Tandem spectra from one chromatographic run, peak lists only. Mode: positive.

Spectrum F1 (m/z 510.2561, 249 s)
(492.2910 100.0),(482.3241 31.9),(493.2170 26.0),(483.2031 9.7),(453.1600 6.0),(465.1800 5.8),(368.2270 4.5),(491.4051 4.3)

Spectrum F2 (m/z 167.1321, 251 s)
(139.1080 100.0),(72.0201 26.6),(100.1031 20.2),(70.0351 18.5),(67.9931 9.5)

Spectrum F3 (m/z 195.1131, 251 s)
(72.0291 100.0),(167.0801 80.5),(177.1401 16.0),(122.0370 14.9),(152.1011 10.2),(178.0890 8.6),(149.1020 7.7),(67.9650 7.5),
(166.1011 5.6),(100.1111 5.1)

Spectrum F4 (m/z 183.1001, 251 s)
(138.0721 100.0),(155.1001 91.4),(70.0441 41.8),(72.0201 39.6),(129.0151 7.3),(84.1060 5.2),(156.0771 4.5),(166.0021 4.5)

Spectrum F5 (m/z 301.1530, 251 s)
(211.1420 100.0),(265.1091 33.0),(241.0951 26.5),(283.1140 19.8),(247.1151 16.9),(212.1131 13.6),(266.0650 6.0),(237.0901 5.1),
(235.0881 4.9),(284.1201 4.4)

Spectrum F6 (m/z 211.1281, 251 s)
(182.0861 100.0),(183.1201 28.2),(205.1061 4.6),(184.0351 4.3)

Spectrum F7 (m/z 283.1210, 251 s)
(210.0901 100.0),(253.0340 48.8),(235.1231 43.2),(211.0701 41.3),(265.1201 39.7),(237.0850 19.2),(254.0210 11.0),(266.0861 9.7),
(223.0340 7.8),(247.1681 7.7)

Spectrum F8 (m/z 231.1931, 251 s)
(136.1181 100.0),(203.0871 42.0),(125.1511 14.2),(186.1041 12.8),(204.2051 6.8),(137.0741 4.9),(214.1090 4.7)

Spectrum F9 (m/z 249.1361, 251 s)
(136.0871 100.0),(86.0621 27.3),(204.1061 24.8),(232.1631 7.0),(137.1021 6.9),(203.1851 6.6),(186.0981 6.4)

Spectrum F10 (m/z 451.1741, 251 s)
(423.2061 100.0),(352.1091 45.7),(332.1490 30.3),(424.1841 25.0),(304.1221 22.9),(387.1701 14.1),(324.1180 13.4),(353.1391 9.7),
(433.1500 8.3),(205.1200 6.2)

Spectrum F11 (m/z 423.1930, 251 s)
(349.0861 100.0),(359.2130 50.9),(352.1960 33.4),(222.0551 31.4),(324.1761 26.1),(406.1561 17.8),(350.0280 13.9),(166.1371 9.8),
(303.9850 8.8),(230.0471 7.6)

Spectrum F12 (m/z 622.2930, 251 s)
(603.2141 100.0),(604.2621 63.2),(557.2311 34.5),(593.2330 32.9),(586.0771 31.7),(585.1121 28.4),(594.3051 19.5),(452.0680 18.5),
(612.3591 17.5),(595.2900 17.2)

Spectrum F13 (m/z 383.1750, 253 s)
(286.1230 100.0),(287.1010 16.7),(173.0840 12.9),(268.1110 5.6),(296.1030 5.5),(171.0141 5.4),(116.0971 5.1),(211.1121 4.1)

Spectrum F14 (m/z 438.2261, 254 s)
(410.2180 100.0),(420.1820 54.8),(411.2650 22.5),(325.1360 13.9),(421.1510 13.2),(341.0981 11.5),(353.1501 7.3),(268.0321 6.3),
(409.2141 5.5)

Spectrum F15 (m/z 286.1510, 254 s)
(171.0480 100.0),(116.0941 73.6),(189.1111 32.4),(173.0451 30.9),(143.1561 13.8),(190.0101 7.5),(172.0180 5.2),(268.1241 4.3)

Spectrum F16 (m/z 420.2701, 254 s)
(392.2031 100.0),(335.1411 66.6),(238.1231 56.0),(183.1121 47.0),(393.1991 28.0),(336.1331 16.6),(239.0891 11.5),(220.1420 8.9),
(210.2241 8.9),(184.0690 8.2)

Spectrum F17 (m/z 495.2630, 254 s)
(426.1711 100.0),(478.2520 69.6),(238.1321 59.9),(210.0841 51.3),(479.2151 44.7),(421.1750 34.4),(420.2661 28.5),(477.4141 25.6),
(392.2161 25.5),(286.0551 22.0)

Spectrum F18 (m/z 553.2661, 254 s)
(343.1271 100.0),(286.1920 87.5),(466.2490 59.1),(535.2291 41.3),(188.9891 39.1),(365.2090 18.0),(344.0471 12.9),(467.2101 11.6),
(456.3860 11.3),(536.2330 6.9)

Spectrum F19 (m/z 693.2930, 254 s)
(675.2781 100.0),(676.2831 50.3),(674.1000 34.5),(657.1840 31.1),(238.0640 27.3),(668.2850 23.3),(683.7870 22.7),(649.1711 20.1),
(627.1610 17.6),(456.0741 16.7)

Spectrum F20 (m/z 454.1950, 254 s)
(357.1730 100.0),(435.2421 72.6),(187.1611 41.7),(425.2070 36.2),(436.2100 25.1),(358.1111 21.5),(244.1041 21.3),(382.1041 19.8),
(383.2000 16.3),(367.0381 15.6)

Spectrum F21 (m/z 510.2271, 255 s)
(492.2381 100.0),(493.2180 24.3),(482.2881 21.1),(453.2090 8.4),(465.2540 8.1),(439.1550 6.9),(491.2111 6.1),(483.1310 5.1),
(368.1141 5.0),(466.1911 4.4)

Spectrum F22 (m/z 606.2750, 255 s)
(589.2061 100.0),(588.1791 82.5),(570.2070 50.6),(587.1901 44.7),(577.9171 29.9),(435.1870 29.1),(452.2180 19.8),(492.1121 18.2),
(540.2500 17.2),(552.1801 16.7)

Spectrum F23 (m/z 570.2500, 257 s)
(506.2701 100.0),(416.1960 36.7),(507.2680 30.3),(456.1591 16.9),(399.1701 15.9),(392.1741 13.9),(552.2310 11.8),(417.1741 7.7),
(553.1971 6.2),(457.1180 6.0)

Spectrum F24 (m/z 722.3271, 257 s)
(704.2460 100.0),(703.2350 73.0),(552.2361 49.1),(705.2631 43.5),(687.1310 25.5),(685.3091 25.1),(656.2200 21.4),(553.1481 20.9),
(659.3751 19.4),(686.3840 17.7)

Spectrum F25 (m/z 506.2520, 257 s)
(392.2431 100.0),(352.2901 62.0),(335.1471 56.4),(488.2541 36.3),(393.1431 25.6),(489.1650 21.5),(409.3481 18.0),(353.1911 13.2),
(374.1240 9.8),(238.0761 9.2)

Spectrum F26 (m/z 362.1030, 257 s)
(236.1041 100.0),(320.0970 52.0),(344.0970 36.1),(302.1050 34.8),(334.1271 21.9),(268.0630 21.1),(262.0881 20.0),(292.1100 14.7),
(274.1281 14.6),(316.1210 13.9)

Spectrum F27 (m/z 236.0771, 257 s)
(176.0821 100.0),(120.0911 31.8),(148.0381 10.3),(177.0571 7.4),(218.0910 4.5)

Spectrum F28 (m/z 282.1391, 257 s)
(182.1301 100.0),(156.0891 14.6),(166.0181 14.5),(208.1101 13.9),(254.1731 13.8),(183.1411 9.4),(194.0020 9.4),(222.0661 9.4),
(240.0331 8.8),(236.1730 5.8)

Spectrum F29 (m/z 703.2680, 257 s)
(498.1831 100.0),(470.2491 61.4),(515.3030 51.6),(686.2241 49.2),(549.2531 47.5),(685.2790 46.9),(311.1610 40.1),(487.1651 34.8),
(294.1490 31.2),(499.2001 23.8)

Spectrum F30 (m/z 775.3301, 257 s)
(747.3680 100.0),(711.3351 69.5),(748.3401 46.8),(712.3801 36.2),(683.3281 21.9),(684.3630 13.4),(713.4741 4.5)

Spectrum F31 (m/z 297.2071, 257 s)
(226.1451 100.0),(169.0981 96.6),(141.1191 30.8),(200.1921 16.3),(223.1281 15.3),(279.0540 14.1),(226.9731 13.6),(210.0211 11.8),
(195.0591 10.2),(170.1111 9.4)

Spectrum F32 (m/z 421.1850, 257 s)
(403.1610 100.0),(373.2020 83.3),(404.1681 53.3),(393.1271 30.5),(352.1760 26.9),(262.0780 18.5),(250.2140 18.3),(385.0790 18.0),
(374.0320 16.6),(334.9481 13.4)

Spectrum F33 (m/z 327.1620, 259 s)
(237.1220 100.0),(309.1001 45.0),(267.1011 26.1),(219.0881 23.4),(236.1521 19.6),(238.0721 17.4),(263.0641 15.3),(310.1181 14.1),
(207.1621 11.1),(209.1740 10.6)

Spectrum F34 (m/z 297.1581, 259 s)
(198.1241 100.0),(150.1861 61.9),(175.0490 24.8),(171.0981 14.9),(199.0240 9.5),(176.1450 7.7),(147.0620 7.4),(151.0190 6.6),
(279.1281 6.4),(143.0770 5.2)

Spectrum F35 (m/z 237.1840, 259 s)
(219.1091 100.0),(209.2110 44.9),(220.1600 28.7),(168.0390 15.3),(194.9911 13.2),(230.0320 12.1),(208.1941 12.0),(206.9491 11.1),
(222.0500 10.7),(221.2261 8.2)

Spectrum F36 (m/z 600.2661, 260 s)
(582.2501 100.0),(564.2061 95.6),(534.2151 71.3),(583.2590 56.5),(581.2731 54.5),(286.1660 43.5),(565.2440 34.5),(343.1111 25.6),
(563.2000 22.9),(535.1550 22.0)

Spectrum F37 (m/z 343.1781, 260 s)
(189.0721 100.0),(155.1180 47.5),(268.1301 29.7),(127.0860 21.0),(189.8831 7.9)

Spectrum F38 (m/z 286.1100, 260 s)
(171.0421 100.0),(116.0531 62.2),(173.0431 25.0),(143.0460 13.6)

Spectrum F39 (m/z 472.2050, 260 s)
(406.2110 100.0),(454.2200 78.1),(453.2180 41.2),(436.1801 33.2),(455.1690 25.0),(437.1511 19.7),(300.0530 17.6),(443.1241 14.4),
(356.9510 14.1),(407.2641 12.9)

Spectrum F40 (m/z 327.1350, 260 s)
(237.0990 100.0),(309.1190 43.6),(219.1111 24.2),(267.1051 22.4),(236.1381 18.8),(238.0271 17.2),(263.1201 14.8),(310.1040 10.5),
(207.0851 10.1),(209.1161 10.1)

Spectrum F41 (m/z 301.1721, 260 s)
(211.0921 100.0),(265.1240 35.1),(241.0691 32.4),(283.1391 23.9),(212.0471 16.1),(247.1071 15.3),(284.0781 10.9),(266.1060 6.8),
(237.1521 6.2),(273.1341 5.1)

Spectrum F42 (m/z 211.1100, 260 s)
(182.1350 100.0),(183.1081 35.0),(206.1281 32.7),(205.1581 30.7),(207.0921 11.6)

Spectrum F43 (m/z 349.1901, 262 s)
(229.1281 100.0),(331.1420 76.2),(332.1080 75.3),(276.1221 20.9),(271.1281 16.3),(202.1741 9.7),(247.1330 7.5),(333.0320 6.9),
(258.1131 5.2),(259.0710 5.0)

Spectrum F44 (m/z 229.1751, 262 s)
(183.1340 100.0),(156.0611 80.2),(168.0731 45.6),(184.1220 18.2),(185.1171 16.1),(156.9771 13.5),(169.1021 7.8)

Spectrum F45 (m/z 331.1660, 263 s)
(271.0740 100.0),(313.1180 32.6),(272.0461 20.9),(301.1681 20.9),(230.0691 16.5),(202.0631 16.3),(253.0811 13.0),(254.0821 12.4),
(285.1411 12.1),(314.0831 11.2)

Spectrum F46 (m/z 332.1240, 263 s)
(202.1191 100.0),(271.1360 78.7),(230.0931 44.0),(313.1081 40.1),(314.0800 29.2),(131.0761 27.9),(272.0760 26.5),(203.0871 19.3),
(301.1081 17.1),(285.0741 16.6)

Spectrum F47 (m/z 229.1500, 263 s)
(183.1181 100.0),(156.0381 79.6),(168.0801 44.0),(184.0550 18.2),(185.0921 17.1),(157.0601 9.4),(169.1051 7.9),(201.1161 5.3)

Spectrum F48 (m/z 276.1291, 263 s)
(258.1421 100.0),(144.0691 36.2),(156.0931 25.5),(186.0981 13.3),(240.1381 8.2),(130.1651 7.1),(132.0540 6.8),(168.1330 5.9),
(259.1081 5.3),(198.1480 4.6)

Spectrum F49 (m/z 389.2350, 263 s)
(371.1860 100.0),(323.2220 69.2),(245.1891 15.2),(372.0950 8.7),(353.2020 8.1),(324.1481 6.1)

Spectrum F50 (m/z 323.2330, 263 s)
(277.1981 100.0),(164.1311 74.0),(210.1500 67.7),(278.1630 20.0),(165.1191 10.3),(96.0781 7.8),(211.0911 6.0)

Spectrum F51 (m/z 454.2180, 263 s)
(357.1591 100.0),(435.1890 64.6),(425.2431 43.8),(187.1461 35.0),(244.1281 30.6),(436.2071 24.5),(358.1090 22.8),(354.1771 17.4),
(426.2601 15.9),(383.1830 12.8)

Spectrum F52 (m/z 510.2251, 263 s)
(492.2700 100.0),(482.2701 31.6),(493.2570 21.3),(452.1971 13.3),(465.1811 9.8),(411.1530 8.5),(453.2010 7.0),(481.1300 6.8),
(483.1481 6.1),(357.1091 5.6)

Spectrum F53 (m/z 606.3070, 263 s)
(588.2460 100.0),(589.2261 89.1),(587.2911 71.7),(570.1250 46.0),(492.2411 35.2),(571.1650 32.1),(577.2701 28.6),(433.1480 25.7),
(569.2980 24.9),(597.6541 24.2)

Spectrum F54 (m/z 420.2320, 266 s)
(238.1101 100.0),(392.2050 94.9),(183.1601 77.7),(335.1391 66.0),(393.2310 20.1),(210.1781 16.0),(307.2650 15.2),(220.1721 13.2),
(153.0971 11.2),(239.0941 9.3)

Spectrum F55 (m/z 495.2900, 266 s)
(478.1750 100.0),(238.1820 85.0),(426.1611 82.5),(420.3661 34.7),(343.0781 33.7),(479.1301 32.6),(210.0920 28.8),(286.1691 25.9),
(393.1891 25.2),(238.8540 17.9)

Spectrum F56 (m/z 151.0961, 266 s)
(123.0970 100.0),(134.0731 83.6),(122.0571 57.5),(70.0581 41.1),(81.9890 21.5),(110.1070 19.6),(124.1350 18.4),(108.0390 14.1),
(84.0610 12.7),(66.9860 11.3)

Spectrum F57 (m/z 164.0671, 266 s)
(149.1130 100.0),(121.0941 53.3),(150.0221 35.2),(108.1161 18.4),(123.0151 15.7),(93.9701 13.2),(136.1321 12.8),(70.9971 12.7),
(122.0900 11.5)

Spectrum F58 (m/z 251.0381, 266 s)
(221.0111 100.0),(246.9600 39.7),(222.0711 35.4),(223.0611 28.2),(233.0770 26.6),(179.9831 23.7),(179.0131 22.2),(205.1141 19.4),
(193.0100 18.0),(206.9101 14.0)

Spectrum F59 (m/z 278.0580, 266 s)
(249.1080 100.0),(250.0261 85.5),(232.1221 64.3),(260.1151 51.4),(230.1880 49.9),(261.0410 46.5),(259.0951 40.3),(235.8671 39.4),
(251.1431 33.1),(137.0200 27.2)

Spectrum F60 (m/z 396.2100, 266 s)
(368.2451 100.0),(297.1591 71.8),(226.0900 16.2),(378.2540 14.6),(369.1430 13.9),(254.0711 7.9),(298.0820 5.2),(309.1140 4.5)

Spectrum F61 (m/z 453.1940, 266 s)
(435.2080 100.0),(425.2241 85.0),(436.2231 34.4),(426.2650 25.1),(354.1490 21.9),(408.2270 16.0),(382.2471 10.3),(325.2701 9.2),
(351.1470 6.3),(297.2361 6.0)

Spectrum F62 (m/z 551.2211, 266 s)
(533.2300 100.0),(532.2241 47.7),(534.1320 27.3),(435.1761 22.5),(436.1931 19.9),(541.5001 16.6),(515.1071 12.8),(522.3240 12.6),
(488.1610 11.5),(481.2341 9.9)

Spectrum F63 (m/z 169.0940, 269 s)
(149.8891 100.0),(154.0620 44.1),(151.9270 39.7),(112.0160 32.8),(115.1310 28.6)

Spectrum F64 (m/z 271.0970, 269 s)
(254.0971 100.0),(253.1291 77.9),(169.1071 56.3),(211.1350 21.6),(170.0420 9.3),(254.9121 6.4),(226.2151 4.7),(212.1741 4.3),
(207.0131 4.2)

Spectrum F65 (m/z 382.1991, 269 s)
(354.2371 100.0),(364.1901 76.5),(365.1130 20.9),(355.1620 15.0),(337.1490 10.2),(336.2111 10.1),(172.0791 6.4),(338.1341 5.1),
(309.1951 4.3),(283.1240 4.3)

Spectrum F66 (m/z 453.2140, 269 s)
(435.2251 100.0),(436.1980 68.4),(425.2310 40.4),(434.1960 25.5),(341.0951 22.1),(408.1800 21.2),(382.1861 19.3),(351.1771 18.7),
(426.1960 18.4),(424.1781 15.1)

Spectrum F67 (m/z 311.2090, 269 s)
(283.2281 100.0),(236.0961 35.1),(212.1611 24.1),(169.1111 13.0),(284.2451 11.0),(240.1301 5.7),(226.2250 5.5),(197.1280 5.4),
(237.2250 5.3)

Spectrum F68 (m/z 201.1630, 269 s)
(184.1150 100.0),(155.1401 34.6),(86.0891 22.4),(70.0291 16.0),(87.0191 11.4),(183.2131 10.5),(140.1171 9.9),(142.0791 5.5),
(185.1370 5.3),(157.1241 4.4)

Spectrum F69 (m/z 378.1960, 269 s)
(360.1330 100.0),(361.0991 82.3),(275.3161 50.6),(264.2391 42.2),(350.1721 40.0),(321.1541 34.1),(333.1010 32.8),(359.1430 31.4),
(236.1631 29.0),(296.2131 23.4)

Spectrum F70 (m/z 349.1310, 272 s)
(229.1320 100.0),(331.1150 81.0),(332.0861 60.6),(271.1071 19.4),(276.0871 18.4),(202.1411 8.5),(247.1451 6.5),(259.0911 5.7),
(332.9281 5.1),(313.1230 4.6)

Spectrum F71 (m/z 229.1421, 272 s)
(156.1111 100.0),(183.1111 98.4),(168.0251 47.6),(185.2121 20.3),(184.1471 15.7),(169.0321 13.0),(157.1241 9.9),(201.0740 5.9),
(144.1600 5.4)

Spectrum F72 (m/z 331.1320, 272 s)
(271.1130 100.0),(313.1490 31.4),(301.1221 25.8),(314.0840 20.9),(272.0840 18.7),(285.0710 15.2),(202.1471 12.2),(254.0141 11.8),
(230.0591 11.2),(258.0421 11.1)

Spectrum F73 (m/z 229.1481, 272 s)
(156.0941 100.0),(183.1541 99.1),(168.1011 46.2),(184.1741 19.9),(185.1950 19.2),(169.0821 12.4),(157.0841 10.6),(201.2151 6.4)

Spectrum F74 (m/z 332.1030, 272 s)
(202.1011 100.0),(271.1060 96.8),(313.1020 53.5),(314.1100 41.2),(272.0690 33.5),(230.0800 29.7),(285.0961 25.3),(131.0530 22.7),
(295.0821 18.4),(203.0790 16.9)

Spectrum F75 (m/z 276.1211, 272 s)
(258.1431 100.0),(156.1101 37.2),(144.1091 32.2),(186.1091 31.2),(198.1941 11.1),(259.0970 11.0),(239.9960 9.4),(145.1400 8.0),
(132.1421 7.6),(246.1800 5.8)

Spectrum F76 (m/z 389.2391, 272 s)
(371.2210 100.0),(323.1851 80.1),(245.2951 14.2),(324.1260 11.6),(372.1910 10.9),(353.2151 10.1)

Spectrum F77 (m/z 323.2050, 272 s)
(277.1711 100.0),(164.1101 84.7),(210.1281 69.9),(278.1620 21.1),(165.0541 10.1),(96.1341 10.0),(211.0931 4.9)

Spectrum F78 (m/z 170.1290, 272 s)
(112.0891 100.0),(142.0991 57.4),(100.0701 21.3),(84.0401 11.7),(140.0921 8.6),(152.0281 8.2),(115.0851 4.8),(112.9941 4.2)

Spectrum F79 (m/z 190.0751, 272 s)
(120.1601 100.0),(148.0851 94.9),(147.0681 73.6),(146.0381 43.5),(162.0821 36.3),(171.1191 14.8),(172.0931 14.0),(145.0570 8.0),
(144.0921 7.3)

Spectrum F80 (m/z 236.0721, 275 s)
(176.0881 100.0),(120.0171 31.6),(148.0731 12.0),(177.0950 7.6),(218.1271 5.8)

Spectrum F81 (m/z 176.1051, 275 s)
(148.0271 100.0),(134.1611 44.5),(149.0500 33.7),(147.0971 18.7),(146.1360 12.2),(135.1290 11.9),(120.1461 10.4),(121.0860 10.4),
(159.9071 8.6),(158.0600 7.8)

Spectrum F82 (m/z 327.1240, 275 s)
(237.1391 100.0),(219.0781 45.1),(309.1411 42.9),(238.1151 24.5),(267.1441 17.0),(220.0961 16.2),(310.0880 12.7),(197.0881 12.1),
(207.1341 11.5),(209.1861 11.0)

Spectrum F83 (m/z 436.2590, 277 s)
(408.2601 100.0),(409.2610 20.5),(226.1121 11.4),(418.2020 9.3),(268.1430 7.2),(349.1641 6.1),(323.1031 5.1),(240.1880 4.7)

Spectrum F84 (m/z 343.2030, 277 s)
(268.1711 100.0),(240.1161 25.8),(155.0371 13.5),(189.1201 10.9),(269.1291 6.8)

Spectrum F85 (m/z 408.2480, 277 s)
(240.2621 100.0),(323.1960 91.2),(209.1911 86.1),(237.2531 80.8),(294.1760 77.4),(183.1141 47.5),(311.1320 43.1),(390.3311 31.0),
(155.0901 25.4),(321.1800 25.0)

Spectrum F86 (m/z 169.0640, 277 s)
(165.1030 100.0),(121.9511 88.6),(151.9800 72.1),(154.1160 68.8),(133.0560 58.2),(164.0710 56.3),(151.0990 53.6),(83.9040 39.6)

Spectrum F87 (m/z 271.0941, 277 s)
(254.0601 100.0),(253.0600 32.3),(169.0840 12.4),(225.0680 10.5),(211.2011 8.9),(254.9821 5.7),(198.1030 4.8),(170.1761 4.3)

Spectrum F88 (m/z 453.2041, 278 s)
(425.2590 100.0),(435.2111 98.1),(426.2191 44.4),(436.1800 32.3),(408.2161 23.3),(354.2141 21.1),(311.0831 16.3),(382.1780 14.7),
(325.2931 11.3),(297.0940 10.2)

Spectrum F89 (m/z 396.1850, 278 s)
(368.2191 100.0),(297.1431 23.4),(378.2001 14.6),(325.0421 11.0),(351.1530 9.4),(226.1181 7.3),(369.1960 6.0),(269.0831 5.4),
(254.0461 5.1)

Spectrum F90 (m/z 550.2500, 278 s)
(533.2570 100.0),(532.2350 74.9),(531.1650 43.7),(435.1660 31.8),(438.2191 30.3),(534.0891 25.7),(436.1271 23.9),(484.7001 20.8),
(521.3611 17.9),(437.1660 17.4)

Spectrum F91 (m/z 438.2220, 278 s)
(410.2480 100.0),(420.2220 78.0),(411.2301 26.3),(421.1741 15.6),(353.1450 12.6),(341.1021 11.2),(268.1251 9.6),(325.1441 9.6),
(393.2471 5.0),(256.1341 4.6)

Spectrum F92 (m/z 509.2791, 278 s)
(491.1701 100.0),(490.2371 85.2),(481.2350 82.6),(442.1311 77.8),(492.1681 39.4),(443.0831 35.2),(461.2290 35.2),(472.1281 32.5),
(250.1741 26.9),(482.2050 25.1)

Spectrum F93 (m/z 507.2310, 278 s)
(489.1631 100.0),(490.1440 75.6),(471.1420 27.3),(442.1100 22.0),(479.1941 20.1),(472.0760 17.5),(245.1150 17.0),(490.9991 13.8),
(498.9451 8.5),(465.1490 8.0)

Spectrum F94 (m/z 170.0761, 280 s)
(142.0811 100.0),(112.0570 65.3),(100.1010 26.1),(140.0651 16.2),(99.1201 10.3),(84.0111 8.6),(114.1320 7.2),(124.1511 7.0),
(115.0040 5.8),(128.0690 4.8)

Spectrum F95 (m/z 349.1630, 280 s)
(229.1301 100.0),(331.1370 91.7),(332.1070 54.6),(271.0800 21.0),(276.1490 17.7),(202.1101 8.6),(259.0930 7.8),(247.1421 5.1),
(313.1530 5.0),(333.0741 4.8)

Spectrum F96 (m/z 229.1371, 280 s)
(183.1500 100.0),(156.0751 86.8),(168.1381 50.5),(185.1361 17.6),(184.1361 16.7),(157.0560 10.1),(169.1101 9.0),(144.0790 4.4),
(202.0671 4.1)

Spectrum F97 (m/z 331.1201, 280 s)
(271.1250 100.0),(313.1151 41.9),(301.1320 18.8),(254.1061 15.8),(285.1190 12.9),(314.1810 12.7),(253.0570 11.1),(283.1440 10.9),
(201.9971 10.8),(295.1771 10.7)

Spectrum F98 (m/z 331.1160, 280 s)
(271.0970 100.0),(202.0751 75.4),(313.1441 56.0),(314.0471 43.7),(272.0720 36.5),(285.1340 27.9),(230.0721 24.7),(301.1181 24.5),
(236.1410 23.4),(312.1810 17.2)

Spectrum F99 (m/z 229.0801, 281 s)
(183.1141 100.0),(156.1081 88.4),(168.0701 43.5),(185.1271 16.1),(184.1061 10.1),(157.0650 8.9),(201.1581 6.1),(169.0771 4.6)

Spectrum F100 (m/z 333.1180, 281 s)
(202.0561 100.0),(272.0831 45.4),(314.1261 39.5),(230.0701 36.9),(131.0540 36.7),(236.0421 25.9),(203.0691 25.4),(315.1571 16.6),
(329.2260 12.5),(270.1110 11.3)

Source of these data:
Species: Trichophyton erinacei
Instrument: Orbitrap Fusion
Material: culture broth extract
Strain: IMI 101051
Medium: Sabouraud dextrose broth
Extract: HP-20 resin, acetone eluate
Project: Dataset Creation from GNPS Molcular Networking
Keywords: Hedgehog, Trichophyton, Benzylpenicillin
